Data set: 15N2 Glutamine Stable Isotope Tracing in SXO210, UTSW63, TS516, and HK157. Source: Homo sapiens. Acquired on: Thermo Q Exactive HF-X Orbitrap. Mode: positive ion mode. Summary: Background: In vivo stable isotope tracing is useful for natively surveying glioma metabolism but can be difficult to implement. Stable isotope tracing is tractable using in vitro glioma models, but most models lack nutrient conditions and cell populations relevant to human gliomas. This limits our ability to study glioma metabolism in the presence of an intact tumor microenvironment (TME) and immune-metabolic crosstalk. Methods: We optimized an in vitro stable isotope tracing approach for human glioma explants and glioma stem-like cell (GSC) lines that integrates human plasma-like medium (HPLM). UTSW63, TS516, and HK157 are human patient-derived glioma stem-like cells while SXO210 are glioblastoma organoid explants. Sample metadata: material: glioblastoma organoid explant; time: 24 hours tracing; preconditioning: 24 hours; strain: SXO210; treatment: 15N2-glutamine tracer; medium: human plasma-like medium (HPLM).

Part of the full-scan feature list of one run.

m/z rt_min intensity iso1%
355.010 3.78 8.0e4 -
397.293 3.78 7.4e4 -
663.450 3.78 6.1e4 -
191.092 3.78 5.7e4 -
735.571 3.78 5.3e4 -
104.107 3.80 4.3e5 -
225.283 3.80 2.7e5 -
513.943 3.80 1.2e5 -
82.052 3.80 1.2e5 -
144.065 3.80 1.2e5 -
156.042 3.80 1.2e5 -
185.128 3.80 1.1e5 -
210.133 3.80 1.0e5 -
214.179 3.80 1.0e5 -
422.183 3.80 9.7e4 -
416.372 3.80 7.9e4 -
311.157 3.80 7.1e4 -
131.162 3.80 5.3e4 -
235.120 3.82 5.4e5 33
248.169 3.82 2.5e5 -
459.163 3.82 1.5e5 -
812.541 3.82 7.0e4 -
300.469 3.82 7.0e4 -
88.112 3.82 6.5e4 -
76.074 3.82 6.2e4 -
441.359 3.82 5.3e4 -
77.879 3.82 4.9e4 -
328.210 3.82 4.5e4 -
374.325 3.84 1.7e5 -
289.175 3.84 1.6e5 -
212.102 3.84 1.5e5 -
233.112 3.84 1.3e5 -
123.117 3.84 8.5e4 -
229.104 3.84 6.8e4 -
123.080 3.84 6.5e4 -
379.304 3.84 4.7e4 -
141.065 3.86 9.7e4 -
152.948 3.86 8.1e4 -
300.325 3.86 6.4e4 -
243.287 3.86 4.9e4 -
284.294 3.88 1.9e5 -
228.268 3.88 1.7e5 -
146.081 3.88 1.6e5 -
227.131 3.88 1.1e5 -
266.172 3.88 9.6e4 -
344.206 3.88 9.3e4 -
170.117 3.88 7.5e4 -
248.211 3.88 6.0e4 -
96.081 3.88 5.7e4 -
614.482 3.88 4.8e4 -
210.112 3.88 3.7e4 -
78.956 3.90 5.1e5 -
94.929 3.90 4.6e5 -
229.140 3.90 3.4e5 -
160.901 3.90 3.3e5 -
104.992 3.90 3.2e5 -
144.927 3.90 2.8e5 -
96.922 3.90 2.0e5 -
161.128 3.90 1.9e5 -
80.948 3.90 1.7e5 -
261.109 3.90 1.4e5 -
87.092 3.90 1.2e5 -
791.560 3.90 8.9e4 -
271.166 3.90 8.7e4 -
206.024 3.90 8.6e4 -
115.086 3.90 8.4e4 -
198.185 3.90 7.3e4 -
304.400 3.90 7.0e4 -
120.065 3.90 6.3e4 -
529.412 3.90 5.9e4 -
98.919 3.90 5.4e4 -
146.117 3.90 5.3e4 -
119.085 3.90 4.9e4 -
496.418 3.90 4.5e4 -
162.148 3.91 7.8e4 -
212.153 3.91 5.5e4 -
362.252 3.91 5.0e4 -
403.179 3.91 4.8e4 -
158.081 3.93 5.1e4 -
320.293 3.95 4.6e5 -
244.263 3.95 1.5e5 -
287.051 3.95 8.4e4 -
187.126 3.97 2.1e5 -
341.179 3.97 1.4e5 -
238.107 3.97 6.6e4 -
190.097 3.97 6.5e4 -
213.113 3.97 6.4e4 -
362.304 3.99 9.9e4 -
394.188 3.99 6.4e4 -
454.372 3.99 5.9e4 -
158.117 3.99 5.3e4 -
358.206 4.01 5.4e5 16
546.252 4.01 1.3e5 -
166.086 4.01 8.3e4 -
209.153 4.01 7.6e4 -
298.346 4.01 7.2e4 -
168.113 4.01 7.2e4 -
123.080 4.01 5.6e4 -
256.174 4.01 4.2e4 -
291.252 4.01 4.0e4 -
346.221 4.03 1.5e5 -
260.185 4.03 8.1e4 -
355.010 4.03 6.2e4 -
431.084 4.03 5.2e4 -
512.413 4.03 4.9e4 -
97.065 4.03 3.9e4 -
230.957 4.03 3.8e4 -
242.283 4.05 2.1e5 -
226.143 4.05 9.7e4 -
252.108 4.05 8.7e4 -
342.262 4.05 8.1e4 -
208.117 4.05 7.4e4 -
285.334 4.05 3.2e4 -
91.054 4.07 4.2e5 -
518.221 4.07 3.7e5 27
209.041 4.07 2.7e5 -
216.122 4.07 2.3e5 -
371.362 4.07 6.6e4 -
169.086 4.07 6.0e4 -
234.206 4.07 5.8e4 -
391.283 4.07 5.6e4 -
382.043 4.07 5.6e4 -
837.543 4.07 5.5e4 -
388.341 4.07 3.8e4 -
229.199 4.07 3.6e4 -
152.070 4.09 1.2e5 -
88.021 4.09 9.3e4 -
194.081 4.09 6.7e4 -
322.076 4.09 6.7e4 -
814.556 4.09 5.2e4 -
813.426 4.09 5.1e4 -
102.034 4.09 3.8e4 -
155.154 4.11 2.1e5 -
258.169 4.11 8.7e4 -
230.247 4.11 6.7e4 -
224.127 4.11 5.9e4 -
605.548 4.11 4.5e4 -
132.102 4.13 6.7e5 6
373.097 4.13 6.6e4 -
229.104 4.13 5.9e4 -
200.164 4.13 5.6e4 -
189.086 4.13 5.4e4 -
421.199 4.13 3.5e4 -
190.107 4.15 2.5e5 -
194.119 4.15 1.3e5 -
415.231 4.15 6.5e4 -
420.317 4.15 6.0e4 -
193.123 4.15 5.4e4 -
131.118 4.15 4.8e4 -
103.956 4.15 3.7e4 -
210.112 4.15 3.4e4 -
297.153 4.17 1.7e5 -
174.112 4.17 1.1e5 -
450.268 4.17 9.0e4 -
184.133 4.17 7.5e4 -
145.133 4.17 5.8e4 -
455.223 4.17 5.5e4 -
206.066 4.17 4.7e4 -
698.251 4.17 3.9e4 -
542.423 4.17 3.2e4 -
314.180 4.19 4.3e5 21
261.144 4.19 5.5e4 -
788.540 4.19 5.4e4 -
185.128 4.19 5.2e4 -
156.138 4.19 4.8e4 -
424.361 4.19 4.0e4 -
335.109 4.19 3.9e4 -
319.135 4.19 3.6e4 -
511.322 4.20 1.7e5 -
240.180 4.20 8.0e4 -
178.986 4.20 7.6e4 -
108.057 4.20 5.6e4 -
202.143 4.20 5.5e4 -
158.098 4.20 5.4e4 -
280.096 4.20 3.9e4 -
150.102 4.20 3.8e4 -
241.154 4.20 3.6e4 -
318.190 4.20 3.2e4 -
476.305 4.20 3.1e4 -
546.346 4.20 3.0e4 -
249.144 4.22 2.8e5 13
157.133 4.22 6.7e4 -
196.096 4.22 5.5e4 -
150.108 4.22 4.9e4 -
192.122 4.22 4.5e4 -
223.081 4.22 4.5e4 -
164.096 4.22 3.5e4 -
107.085 4.22 3.2e4 -
164.052 4.22 3.0e4 -
206.102 4.24 2.5e5 -
129.078 4.24 2.3e5 -
227.624 4.24 1.8e5 -
150.077 4.24 9.2e4 -
305.169 4.24 6.4e4 -
140.081 4.24 3.6e4 -
409.199 4.24 2.8e4 -
251.159 4.26 1.7e5 -
262.110 4.26 9.8e4 -
334.273 4.26 6.5e4 -
403.178 4.26 5.9e4 -
